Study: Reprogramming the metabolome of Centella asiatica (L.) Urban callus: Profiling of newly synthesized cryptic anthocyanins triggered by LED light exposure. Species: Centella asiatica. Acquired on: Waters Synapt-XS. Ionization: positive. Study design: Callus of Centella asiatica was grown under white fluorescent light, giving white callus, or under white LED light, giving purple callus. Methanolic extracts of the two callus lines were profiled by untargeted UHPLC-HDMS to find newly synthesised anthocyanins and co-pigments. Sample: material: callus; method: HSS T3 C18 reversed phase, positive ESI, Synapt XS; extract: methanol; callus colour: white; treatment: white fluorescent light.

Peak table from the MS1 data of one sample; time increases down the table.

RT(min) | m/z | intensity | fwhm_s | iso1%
3.88 | 363.141 | 3.8e2 | 2 | -
3.88 | 247.130 | 3.0e2 | 4 | -
3.88 | 701.265 | 3.1e2 | 6 | -
3.88 | 262.142 | 2.6e2 | 3 | -
3.88 | 677.283 | 3.0e2 | 1 | -
3.89 | 677.296 | 3.9e2 | 1 | -
3.89 | 232.071 | 3.6e2 | 14 | -
3.89 | 280.118 | 3.1e2 | 5 | -
3.89 | 730.203 | 2.4e2 | 1 | -
3.90 | 384.215 | 2.5e2 | 8 | -
3.90 | 358.185 | 3.5e2 | 2 | -
3.91 | 194.133 | 2.4e2 | 9 | -
3.91 | 188.083 | 2.3e2 | 3 | -
3.93 | 280.117 | 2.4e2 | 2 | -
3.95 | 247.144 | 3.2e2 | 2 | -
3.96 | 227.157 | 3.7e2 | 3 | -
3.98 | 227.153 | 4.0e2 | 1 | -
3.98 | 262.148 | 2.4e2 | 5 | -
3.99 | 362.142 | 3.3e2 | 4 | -
3.99 | 215.157 | 3.2e2 | 6 | -
3.99 | 280.120 | 3.0e2 | 5 | -
3.99 | 224.149 | 2.4e2 | 3 | -
4.01 | 227.156 | 4.0e2 | 4 | -
4.02 | 247.146 | 3.1e2 | 5 | -
4.02 | 158.013 | 3.0e2 | 2 | -
4.02 | 400.205 | 2.7e2 | 2 | -
4.03 | 247.149 | 2.8e2 | 2 | -
4.04 | 396.127 | 2.4e2 | 2 | -
4.04 | 385.243 | 3.6e2 | 2 | -
4.04 | 330.192 | 2.4e2 | 7 | -
4.06 | 171.163 | 3.0e2 | 31 | -
4.06 | 357.186 | 2.4e2 | 4 | -
4.06 | 191.006 | 3.0e2 | 2 | -
4.06 | 400.210 | 2.3e2 | 4 | -
4.07 | 280.119 | 2.7e2 | 5 | -
4.07 | 396.127 | 3.4e2 | 5 | -
4.07 | 205.111 | 2.6e2 | 2 | -
4.07 | 354.313 | 2.3e2 | 2 | -
4.08 | 339.155 | 2.7e2 | 3 | -
4.09 | 229.175 | 3.0e2 | 2 | -
